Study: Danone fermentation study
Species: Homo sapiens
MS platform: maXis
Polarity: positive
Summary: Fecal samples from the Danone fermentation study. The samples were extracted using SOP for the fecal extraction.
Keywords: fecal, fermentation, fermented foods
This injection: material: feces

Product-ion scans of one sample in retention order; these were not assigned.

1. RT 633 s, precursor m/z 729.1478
81.0321 46
100.0813 33
192.0676 39
247.0471 33
315.1884 32
582.8698 32
649.8293 34
685.4347 868
686.4431 309
687.4335 110
705.4600 61
705.8022 35
705.9095 36
706.1459 979
706.4848 999
706.6748 36
706.8243 476
707.1494 387
707.4864 101
707.8253 57
710.2340 40
710.7943 34
725.3671 42
725.4896 249
725.8306 185
726.1617 150
726.4778 131
727.4749 491

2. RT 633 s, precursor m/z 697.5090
81.0297 383
99.0801 661
115.0749 460
117.0907 818
175.1325 888
186.1271 812
215.1439 383
233.1765 505
247.8299 795
267.1760 559
273.1827 403
286.8568 542
305.8700 500
380.2471 434
389.2498 780
409.2665 639
438.2866 999
438.7864 482
447.2970 585
467.3085 735
496.3293 650
505.3334 440
525.8542 451
554.3698 363
621.4205 378
679.4594 562
694.9749 440
695.4749 468

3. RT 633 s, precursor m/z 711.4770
157.1254 85
337.1006 117
338.1055 81
365.1355 590
366.1397 501
367.1401 135
394.7491 62
447.2892 69
563.3774 69
621.4106 85
657.3544 62
679.4527 77
706.8058 124
707.1524 220
707.3568 103
707.4913 999
707.8216 802
708.1581 340
708.4257 108
708.4768 95
708.7969 81
708.9842 108
709.1550 81
709.4934 87
709.7359 77
709.8186 107
711.4769 450

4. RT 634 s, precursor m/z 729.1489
87.0441 82
226.9536 69
337.1113 61
445.2840 44
685.4371 555
686.4402 311
687.4503 111
705.8038 62
706.0780 69
706.1508 999
706.4853 913
706.8228 682
707.1516 335
707.4977 170
707.8264 60
725.1672 56
725.4888 111
725.8272 125
726.1569 44
726.4894 76
726.6071 36
726.8079 43
727.1749 35
727.4747 481
727.5767 54

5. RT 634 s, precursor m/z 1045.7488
87.0456 104
99.0810 128
117.0894 207
157.1210 105
175.1304 76
233.1756 125
313.1989 102
389.2501 128
447.2956 88
505.3362 100
563.3608 90
621.4156 183
679.4677 140
737.4996 150
738.5098 129
795.5425 177
796.5510 89
853.5838 241
854.5819 129
911.6249 145
912.6338 72
969.6779 108
1024.7120 78
1027.7131 82
1042.7601 69
1043.7803 73
1044.2295 178
1045.7526 999

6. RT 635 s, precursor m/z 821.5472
87.0443 271
117.0863 189
365.1309 228
371.0117 132
438.2886 146
685.4486 153
706.1509 318
706.8272 136
715.8808 146
772.6316 150
802.8818 989
803.2306 917
803.5608 571
803.9011 336
804.2183 178
804.5840 143
806.2227 193
817.5208 136
817.8716 132
818.6052 271
818.9107 375
819.2462 146
819.5912 296
819.6683 175
819.9059 999

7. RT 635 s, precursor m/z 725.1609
87.0425 127
99.0803 97
215.1398 80
271.1512 52
305.1958 55
337.1006 65
445.2914 54
685.3835 98
685.4408 695
686.4386 257
687.4440 95
701.5909 55
704.9937 86
705.8008 64
706.1517 999
706.4880 803
706.6302 54
706.8156 586
707.1513 276
707.4879 92
721.5211 78
721.5869 53
722.8430 58
723.1010 54
723.1751 86
723.4988 109
723.5804 74
725.1544 525

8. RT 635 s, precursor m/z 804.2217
117.0898 211
325.2221 190
389.2490 132
409.2697 168
438.2909 205
447.2963 105
467.3085 272
467.8077 131
496.3312 154
496.8264 122
505.3378 110
525.3522 131
554.3711 181
563.3815 102
583.3930 98
621.4245 121
641.4305 109
679.4609 173
737.5120 210
795.5521 286
795.8898 115
796.5510 100
801.2359 597
801.5756 996
801.9105 634
802.2406 516
802.5679 273
804.2283 999

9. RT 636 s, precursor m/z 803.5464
99.0802 118
101.0957 108
115.0760 79
117.0898 196
175.1359 82
325.2172 82
364.2498 86
371.2390 71
389.2547 106
438.2892 129
447.3028 87
467.3109 134
496.3344 131
505.3381 89
525.3569 113
583.3927 124
612.9143 116
621.4153 72
679.4589 82
737.5020 99
738.5117 95
795.5541 127
795.8974 71
796.5576 76
799.9156 80
801.2366 693
801.5731 999
801.9051 681

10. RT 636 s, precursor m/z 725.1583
87.0433 80
117.0930 55
200.1242 57
287.1881 70
682.8709 56
685.4342 474
686.4442 289
687.4438 113
705.4850 53
705.7652 69
706.1539 699
706.3933 66
706.4896 999
706.8232 500
707.1572 339
707.2260 48
707.4849 68
721.5085 56
722.5004 58
722.8809 53
723.5125 122
723.6334 46
725.1539 639

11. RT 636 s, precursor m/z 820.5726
158.9657 172
175.1367 203
337.1155 168
478.7808 158
525.3397 148
553.8676 192
706.1377 158
706.4784 374
785.5172 172
785.5497 306
798.5975 158
802.1418 151
802.8842 690
803.0687 182
803.2206 632
803.5580 580
803.8929 271
816.0504 189
816.5568 415
816.6432 148
816.8759 220
817.0745 261
817.5666 316
818.5744 151
818.6134 189
818.6686 179
819.0452 227
820.5676 999

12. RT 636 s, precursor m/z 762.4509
101.0707 999
102.0746 67
167.0730 38
198.7753 47
226.9489 71
365.0992 39
445.2365 97
511.2508 57
546.3819 44
548.5056 44
574.4985 39
576.3701 39
625.6599 45
651.3470 39
694.6724 38
694.9048 54
706.1556 668
706.4869 539
706.8195 403
707.0277 39
707.1619 149
707.4762 61
727.9885 57
758.5093 37
758.5379 50
759.4876 78
760.0261 61
760.5402 48

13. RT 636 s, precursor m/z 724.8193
87.0433 108
158.9652 49
175.1316 83
200.1217 51
229.1382 52
363.9091 60
515.3430 46
663.4622 61
685.4340 702
686.4402 230
687.4368 46
705.4787 73
706.1511 851
706.4860 999
706.8202 530
707.1539 300
707.4893 53
721.5080 129
721.5922 60
722.5076 115
722.7740 118
723.1674 261
724.8242 751

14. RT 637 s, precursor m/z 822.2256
87.0429 81
115.0723 82
117.0922 55
203.1293 80
255.1578 61
329.1918 60
371.2450 62
439.2955 55
706.1532 154
706.4879 77
706.8171 59
802.5322 70
802.8870 392
803.2243 349
803.5610 301
803.9033 102
804.2254 94
806.8915 87
818.2549 84
818.5471 68
818.5972 79
818.9316 72
819.6083 77
819.9058 214
820.2357 388
820.5555 197
820.5827 194
822.2298 999

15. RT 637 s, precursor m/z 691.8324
81.0307 564
87.0446 410
108.0858 337
117.0933 999
166.1242 270
175.1317 319
177.1552 245
195.1500 466
215.1454 319
267.1801 239
273.1904 282
277.8780 215
307.7005 221
317.8922 447
337.1011 343
377.2303 215
391.3398 221
406.3020 245
427.2927 239
447.3000 251
487.3448 239
505.3334 502
525.3710 239
559.5197 337
563.3840 539
621.4254 852
688.4851 362
689.4471 643

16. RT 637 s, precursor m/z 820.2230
87.0365 252
145.0863 336
203.1226 234
337.1023 208
371.2412 199
411.2737 261
423.2672 212
429.2885 212
430.3112 212
685.4361 230
686.4587 199
706.1382 371
706.4828 332
706.8231 252
707.1407 195
786.5320 256
787.0359 212
802.8948 999
803.2156 813
806.5635 230
816.0690 566
816.5704 836
817.0665 332
817.6915 261
818.0075 199
818.0756 217
818.2547 504
818.5601 234

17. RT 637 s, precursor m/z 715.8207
87.0434 151
229.1552 123
247.8372 137
293.2311 144
295.8536 188
310.6953 123
337.1015 198
380.2419 151
389.2463 120
403.2108 133
404.8326 130
410.8188 130
417.2499 120
486.3192 130
505.3454 188
693.0399 127
695.7321 154
707.4459 246
711.8287 123
712.1458 527
712.4919 458
712.5808 339
712.8055 205
713.1703 181
713.5116 209
713.5759 260
715.8186 999

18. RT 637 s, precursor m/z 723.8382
87.0440 116
157.1236 73
203.1268 110
233.1753 96
315.1959 110
363.9278 77
365.1389 77
389.0907 73
389.2446 90
445.2797 124
503.3163 86
582.3876 73
685.4368 946
686.4387 245
701.1508 71
705.8184 74
706.1517 999
706.4891 441
706.8264 321
707.1649 173
720.4982 103
721.1835 80
721.4803 93
723.8278 130

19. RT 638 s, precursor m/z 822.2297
87.0451 202
145.0832 55
157.1238 54
203.1275 62
313.1996 51
315.8716 49
337.1026 68
587.5533 55
619.4053 50
706.4792 51
706.8221 54
707.1558 91
765.5092 50
786.5399 54
802.5421 49
802.8939 243
803.2239 318
803.5562 331
803.8958 167
804.2376 55
806.8896 50
818.5554 61
818.8677 50
819.2355 75
819.9062 308
820.2373 338
820.5669 288
822.2294 999

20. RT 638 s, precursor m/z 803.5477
117.0919 34
157.1207 23
273.1854 29
313.2012 20
331.2200 20
344.9032 23
389.2482 21
409.2662 21
438.2894 36
447.2871 21
467.3077 46
496.3296 34
496.8338 25
505.3412 29
554.3677 35
563.3762 19
583.3957 22
621.4208 21
622.4211 21
679.4622 55
737.5078 46
795.5453 54
796.5540 20
800.2664 20
801.2336 154
801.5700 164
801.9091 169
803.5586 999

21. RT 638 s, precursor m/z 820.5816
87.0439 709
203.1272 255
264.1806 195
337.1063 203
343.8973 177
524.2892 186
554.8788 238
676.8565 212
685.4271 216
699.9896 169
706.4911 856
706.8115 173
802.8866 904
803.1572 186
803.2321 999
803.5616 605
816.8735 182
817.0536 169
817.5693 216
818.2384 346
818.5840 770
818.6393 320
818.9055 186
819.0773 212
820.5718 744

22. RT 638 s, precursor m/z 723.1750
87.0438 458
117.0908 189
175.1402 149
203.1253 123
243.1613 139
316.2079 123
331.2064 137
337.1031 139
447.2899 196
496.3387 144
563.3739 165
564.3904 123
617.4095 130
685.4380 999
686.4407 265
706.1659 428
706.4855 361
706.8325 168
720.4984 118
721.4880 283
723.1656 487

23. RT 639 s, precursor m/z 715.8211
81.0308 128
87.0428 90
117.0991 81
157.1230 140
175.1282 94
233.1869 81
255.1566 71
264.1818 90
295.8589 148
337.1054 92
389.2457 117
392.9373 75
408.2628 220
409.2715 86
445.2770 75
475.2896 146
503.3114 107
597.8900 86
712.1481 401
712.4827 303
712.8183 263
712.9609 119
713.0057 77
713.2833 84
713.4638 148
713.8196 90
714.1771 330
715.8185 999

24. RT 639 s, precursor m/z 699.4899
81.0302 436
99.0810 580
117.0903 422
157.1147 308
175.1338 563
186.1260 621
247.8293 378
248.1644 324
267.1791 438
313.2007 478
325.2181 408
331.2211 329
351.2351 357
380.2494 772
389.2504 580
409.2667 535
438.2913 751
438.7908 390
447.2941 999
467.3128 721
496.3337 589
496.8307 324
505.3388 600
525.3553 491
554.3741 533
563.3762 668
621.4234 612
679.4577 605

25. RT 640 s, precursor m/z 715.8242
87.0460 148
108.0876 102
117.0918 253
159.1400 71
175.1333 143
186.1218 70
233.1831 84
267.1636 86
271.1512 63
306.2089 66
337.1140 88
378.7270 84
408.2591 63
524.3393 97
525.8464 92
569.3561 71
591.3749 99
612.4180 75
712.1443 211
712.4838 109
712.8030 73
712.9572 63
713.4944 71
713.5516 89
713.8414 157
713.9545 94
714.1538 177
715.8148 999

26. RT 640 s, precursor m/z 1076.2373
203.1312 61
226.9559 29
258.1652 62
337.0662 37
388.9443 33
706.8115 29
724.8262 28
808.5746 34
821.5490 34
850.3168 31
935.4756 28
960.8986 36
975.1797 30
995.1732 30
1024.2152 31
1029.6776 31
1047.7245 112
1048.2255 161
1048.7352 46
1053.2102 70
1053.7371 80
1073.2705 159
1073.5261 29
1073.6537 40
1073.7614 195
1074.2698 79
1074.7122 84
1076.2290 999

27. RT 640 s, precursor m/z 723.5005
81.0313 202
87.0439 453
99.0801 217
101.0928 217
175.1325 172
200.1225 126
229.1440 148
233.1714 121
301.1963 117
305.1995 141
344.8986 148
496.3303 119
663.4583 134
685.4282 999
686.4337 263
706.1547 520
706.4875 434
706.8323 226
719.5013 176
720.5490 140
721.4492 172
721.5046 315
721.8497 233
723.5009 759

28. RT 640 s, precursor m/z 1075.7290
99.0786 33
117.0867 36
157.1001 35
203.1288 47
226.0707 36
338.1027 29
356.0530 32
592.4011 29
689.4667 29
706.1413 38
706.4750 33
803.5638 74
966.4149 30
974.6594 31
990.6711 32
1000.6732 36
1046.6963 32
1047.6237 45
1047.7268 95
1048.2097 96
1048.7312 64
1052.7367 46
1067.3171 33
1071.2253 32
1071.7679 40
1073.2515 189
1073.7644 170
1075.7310 999

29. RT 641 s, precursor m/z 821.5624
87.0435 251
229.1504 62
296.1920 62
337.1049 53
345.2481 90
467.3069 65
472.3630 54
525.3621 61
553.3632 82
619.3961 93
706.4885 102
706.8356 90
756.9935 53
785.5204 95
801.5330 53
802.7938 55
802.8856 257
803.2291 249
803.5624 163
803.8875 122
806.8848 84
818.2751 55
818.5728 77
818.9164 58
819.3621 71
819.5804 72
819.8990 305
821.5574 999

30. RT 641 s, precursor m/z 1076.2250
81.0316 24
87.0433 102
279.1789 27
337.1004 35
705.4360 23
707.4814 36
737.5208 24
822.0865 25
843.5340 21
909.5648 26
910.6135 30
937.0547 32
939.6117 34
976.9393 21
1025.3578 23
1047.2241 35
1047.7395 75
1048.2362 94
1048.7308 80
1052.2881 22
1052.6857 34
1053.2323 25
1072.3009 41
1072.3601 29
1073.2438 227
1073.7516 328
1074.2551 185
1076.2314 999

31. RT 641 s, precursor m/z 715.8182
81.0296 173
99.0807 105
157.1212 180
175.1291 107
195.1421 86
273.1904 107
287.1801 92
337.0923 120
345.2295 115
394.9682 90
408.7536 86
409.2749 83
437.2746 94
466.8039 163
495.3249 103
510.3207 90
524.3394 130
563.3677 92
712.1445 214
712.4844 139
712.8161 101
712.9661 115
713.2918 94
713.4609 92
713.6491 126
713.8476 137
714.1594 355
715.8200 999

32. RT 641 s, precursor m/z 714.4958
87.0398 444
99.0763 345
115.0752 271
137.1065 240
175.1351 524
264.2358 271
287.1875 302
295.8557 389
337.1043 351
369.2532 314
389.2442 259
437.2817 512
447.3013 265
465.3408 314
499.4737 265
504.3320 259
525.8497 259
700.0768 259
707.4790 321
710.4850 314
711.1462 512
711.4670 999
711.5557 327
711.8063 611
711.8365 759
712.1484 604
712.4704 469
712.9522 321

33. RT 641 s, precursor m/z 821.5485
87.0449 153
99.0794 76
101.0686 40
117.0836 56
175.1326 39
233.1702 43
338.1227 45
352.2321 36
417.2379 42
438.2806 46
441.3188 37
467.3009 66
560.3538 51
738.4918 40
786.0114 38
787.0449 36
802.8866 119
803.2134 317
803.5587 177
803.8822 116
818.0883 81
818.5859 87
818.9221 41
819.2478 129
819.5638 47
819.8972 255
821.5552 999

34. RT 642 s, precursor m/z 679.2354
337.1027 446
338.1039 110
365.1348 999
366.1364 191
367.1408 30
675.9469 44
677.4077 215

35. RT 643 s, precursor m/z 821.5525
87.0433 89
99.0825 60
117.0902 61
186.1263 67
206.1570 61
365.1358 107
383.2568 76
447.2933 71
496.3304 88
528.3749 67
539.3488 61
559.5311 64
612.9137 80
621.4210 71
640.4532 63
706.4777 96
707.3192 57
787.0507 130
797.8708 59
802.8905 207
803.2225 235
803.5754 126
815.5573 59
818.2350 85
818.6081 64
818.9189 109
819.9075 283
821.5543 999

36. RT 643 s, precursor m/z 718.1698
81.0287 90
87.0438 254
115.0786 104
185.1147 164
203.1333 111
215.1539 107
233.1734 201
234.1843 85
247.1596 157
248.1591 135
267.1852 189
291.2214 102
304.2219 130
305.8765 85
313.2007 90
337.1053 242
389.2640 133
409.2715 133
495.3264 99
496.3378 101
505.3344 128
554.3790 111
583.3898 97
715.4861 755
715.8204 999
716.0964 99
716.1581 561
716.4897 375

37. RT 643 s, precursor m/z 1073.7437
81.0324 434
87.0447 999
88.0478 269
99.0760 417
157.1206 530
186.1282 269
200.1230 904
264.1261 322
341.1901 313
389.2451 356
445.2822 313
505.0710 295
603.4103 313
679.4599 513
681.4516 304
706.1159 278
775.5542 269
782.4761 313
851.5682 712
974.8191 313
989.6802 356
1052.7092 313
1053.2217 565
1053.7324 539
1070.7618 365
1071.1805 382
1071.2423 287
1071.7675 356

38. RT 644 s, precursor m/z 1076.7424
81.0301 44
87.0442 127
175.1336 49
203.1307 67
233.1702 29
337.1062 38
345.2306 30
429.2445 30
631.4135 43
737.5035 33
781.2880 36
853.6043 30
911.6213 39
951.6765 32
1047.7314 94
1048.2302 59
1048.7250 33
1052.7236 30
1053.2133 79
1053.7285 42
1055.7225 36
1073.0601 39
1073.2446 95
1073.7491 193
1074.2594 261
1074.7560 87
1075.2255 55
1076.7412 999

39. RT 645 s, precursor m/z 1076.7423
87.0443 108
365.1323 21
389.2583 58
393.2651 21
447.2928 33
491.2536 22
563.3826 19
608.6768 18
795.5519 19
854.5825 20
912.6335 19
932.8942 19
995.6066 19
1025.2137 21
1028.7206 40
1047.7241 22
1047.7615 24
1048.2389 39
1052.7208 20
1053.1754 29
1053.7300 27
1073.2505 111
1073.7557 125
1074.0516 25
1074.1685 23
1074.2625 149
1074.7695 132
1076.7379 999

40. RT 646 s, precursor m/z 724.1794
81.0310 409
87.0446 557
99.0810 504
117.0922 547
175.1337 344
186.1260 322
200.1234 253
229.1450 299
233.1799 401
247.8282 311
267.1760 330
286.8616 308
305.8716 315
325.2242 294
438.2877 296
447.2826 349
467.3163 371
487.3233 277
496.3283 394
496.8307 272
505.3303 292
679.4608 354
685.4374 999
686.4432 514
721.5104 284
722.1796 258
722.5237 282
724.1749 815

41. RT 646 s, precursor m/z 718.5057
87.0439 711
99.0793 224
117.0919 224
175.1327 365
186.1257 328
229.1461 227
233.1755 346
247.8314 248
302.2077 270
329.1898 227
342.9201 257
371.2449 334
380.2515 211
389.2552 380
438.2904 300
447.2920 561
467.3001 218
503.3173 251
525.3539 224
563.3843 331
621.4177 294
679.4646 322
714.8250 211
715.4741 797
715.8131 999
716.1438 861
716.4928 377
716.8170 211

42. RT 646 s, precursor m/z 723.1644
87.0432 836
99.0802 382
101.0956 382
117.0900 753
175.1320 399
186.1203 330
203.1298 310
215.1449 319
229.1422 293
267.1771 313
306.2029 301
325.2211 339
363.9154 310
389.2504 301
447.2902 709
467.3097 336
505.3328 434
621.4145 439
679.4526 367
685.4343 999
686.4409 313
721.5059 327
723.1631 629

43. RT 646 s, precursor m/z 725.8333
81.0303 31
87.0448 26
99.0785 24
117.0903 50
175.1335 22
215.1446 23
267.1793 19
305.8712 36
389.2494 21
438.2845 32
467.3050 20
467.8142 18
554.3718 21
641.4377 17
679.4659 28
685.4363 52
686.4400 34
706.1465 22
706.4785 20
718.1677 24
718.4977 24
722.5271 17
723.1676 45
723.4977 65
723.8398 75
724.1779 120
724.2460 18
725.8325 999

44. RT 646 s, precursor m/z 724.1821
87.0456 382
117.0899 452
175.1332 285
233.1730 261
244.1642 326
267.1765 416
313.2018 223
371.2396 283
409.2683 281
438.2935 493
445.2821 264
447.2931 403
496.3368 353
525.3474 300
554.3721 319
563.3820 400
583.3933 221
621.4214 242
679.4586 413
685.4384 999
686.4413 242
706.4832 238
724.1765 874

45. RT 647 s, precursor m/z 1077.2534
81.0316 21
87.0441 17
117.0921 39
175.1329 19
203.1280 21
365.1300 23
505.3328 25
621.4254 26
738.5117 23
796.5513 21
853.5846 18
972.1883 18
1018.9072 19
1047.7457 28
1053.1976 17
1053.7365 39
1069.3120 18
1073.2574 43
1073.7483 48
1073.8430 18
1074.2483 100
1074.7782 156
1075.1212 17
1075.1849 30
1075.2926 74
1075.5787 34
1075.7325 506
1077.2542 999

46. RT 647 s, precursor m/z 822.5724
87.0455 97
99.0770 52
117.0924 66
175.1320 33
203.1274 42
244.1624 48
325.2247 59
467.3143 48
525.3532 34
533.3198 46
554.8643 33
555.3782 47
795.5505 40
802.8821 104
803.2189 180
803.5355 58
803.8900 69
818.5610 41
818.9630 37
819.5265 57
819.6038 36
819.8962 106
820.2349 160
820.5667 242
820.6978 45
820.9257 144
821.0507 98
822.5643 999

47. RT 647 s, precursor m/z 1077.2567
81.0299 23
87.0430 24
117.0932 23
157.1245 14
563.3909 14
621.4127 32
680.4638 15
737.4984 17
782.1661 14
795.5347 26
853.6032 22
911.6340 22
911.6909 13
995.1702 14
1047.7317 21
1048.2305 16
1052.7378 24
1053.2194 33
1053.7245 22
1069.1394 15
1073.2458 67
1073.7502 84
1074.1346 14
1074.2643 165
1074.7723 189
1075.2744 106
1075.7313 388
1077.2520 999

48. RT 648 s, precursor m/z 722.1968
81.0304 451
87.0441 349
117.0898 481
157.1219 398
175.1332 691
186.1269 550
235.1641 328
247.8327 488
286.8600 379
291.2137 335
380.2471 453
389.2560 592
409.2699 340
437.2810 375
438.2884 999
438.7924 495
447.2890 687
448.3028 335
467.3073 620
496.3342 555
496.8392 428
505.3338 504
525.3511 449
554.8801 365
563.3807 643
621.4236 470
679.4575 997
685.4427 421

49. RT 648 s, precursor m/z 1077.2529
99.0823 15
117.0946 13
185.1200 12
186.1255 11
244.1648 16
390.2477 12
442.0155 11
505.3367 16
563.3786 14
679.4766 20
726.1649 23
737.5171 20
795.5350 11
853.5823 30
970.6755 14
1052.7072 17
1053.2413 21
1073.2495 64
1073.7578 56
1073.9579 14
1074.2657 125
1074.7858 139
1075.1312 13
1075.2897 65
1075.5680 16
1075.6228 14
1075.7334 261
1077.2556 999

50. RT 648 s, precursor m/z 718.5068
87.0433 501
99.0799 592
117.0910 782
157.1221 411
175.1318 426
186.1235 790
215.1451 671
233.1741 436
247.8306 516
267.1803 620
273.1902 592
305.8736 494
325.2159 538
331.2234 386
360.2587 444
389.2556 725
409.2623 508
438.2878 472
447.2922 566
467.3085 999
496.3263 880
496.8294 498
505.3327 556
563.3734 631
621.4167 538
679.4596 483
715.8210 404
716.4844 364

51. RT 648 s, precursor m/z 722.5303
87.0450 719
99.0812 552
117.0904 835
157.1227 546
186.1229 826
233.1780 450
267.1731 823
305.8719 546
325.2191 647
363.9136 543
380.2512 540
389.2540 930
409.2672 734
438.2900 930
447.2945 752
467.3133 999
467.8120 543
505.3368 608
525.3536 522
525.8550 510
554.3724 755
563.3732 984
583.3958 456
621.4181 799
679.4643 647
680.4750 438
685.4375 755
722.5229 632
